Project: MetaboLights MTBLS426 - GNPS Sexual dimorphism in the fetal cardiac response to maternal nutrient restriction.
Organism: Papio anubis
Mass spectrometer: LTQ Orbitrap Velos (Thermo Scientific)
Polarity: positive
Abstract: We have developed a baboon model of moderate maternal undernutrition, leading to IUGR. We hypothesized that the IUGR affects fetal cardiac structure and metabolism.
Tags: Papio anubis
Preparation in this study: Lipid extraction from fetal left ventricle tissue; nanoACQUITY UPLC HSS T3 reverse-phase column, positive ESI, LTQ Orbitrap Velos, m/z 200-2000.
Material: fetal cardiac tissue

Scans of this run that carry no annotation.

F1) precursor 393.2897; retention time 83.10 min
strong (>30%): 393.2925
medium (5-30%): 123.8813 138.0000 149.0230 150.0263 151.0298 161.9995 179.0266 230.1609 335.1653

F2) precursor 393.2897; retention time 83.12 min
strong (>30%): 280.2911 375.3635
medium (5-30%): 149.0892 179.1211 281.2489 333.3112 335.2598 351.4355 357.3577 376.3992

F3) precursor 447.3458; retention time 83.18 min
strong (>30%): 141.0381 289.1183 307.1686
medium (5-30%): 85.0352 99.0396 148.9912
weak (<5%): 83.0352 389.2584 429.4188 431.3159

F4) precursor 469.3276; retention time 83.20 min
strong (>30%): 329.2809 451.4623 452.4486
medium (5-30%): 330.2639 409.3843 410.3000 411.3023 427.2657
weak (<5%): 170.9985 253.2814

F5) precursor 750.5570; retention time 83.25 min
strong (>30%): 361.3446 390.3802 479.8815 663.5078 665.3052 690.4964 692.8886 715.6172 732.7424 733.7729

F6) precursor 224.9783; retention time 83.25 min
strong (>30%): 224.9786
medium (5-30%): 138.0002 166.9571
weak (<5%): 161.9999 164.9223 166.9785 179.0266 183.1123 196.9655 207.1482

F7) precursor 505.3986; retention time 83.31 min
strong (>30%): 417.4711 418.3257 430.0317 445.4958 447.3393 488.5697 489.4447 496.5867
medium (5-30%): 349.0500 459.3207

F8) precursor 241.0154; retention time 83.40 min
strong (>30%): 180.9622 181.8961 223.1958
medium (5-30%): 182.9232 195.2379 199.1628 205.0968 213.2062 222.2101
weak (<5%): 125.0509

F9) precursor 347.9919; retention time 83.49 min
strong (>30%): 93.8573 97.0205 137.9999 166.0439 180.9975 257.8310 314.3587 331.2557 338.0582

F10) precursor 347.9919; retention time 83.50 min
strong (>30%): 331.3192
medium (5-30%): 138.0675 148.9760 164.0965 209.1190 273.2885 289.2277 291.2286 292.2407 330.3979

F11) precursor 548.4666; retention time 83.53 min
strong (>30%): 488.4681 489.4548 530.4897 531.4622 540.0667
medium (5-30%): 417.1476 446.7604 463.4005 471.4275 504.5962

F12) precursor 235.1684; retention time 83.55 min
strong (>30%): 118.0142 217.1619
medium (5-30%): 175.1246 177.1806 179.0609 193.0276 207.1665
weak (<5%): 151.0075 194.0044 218.1179
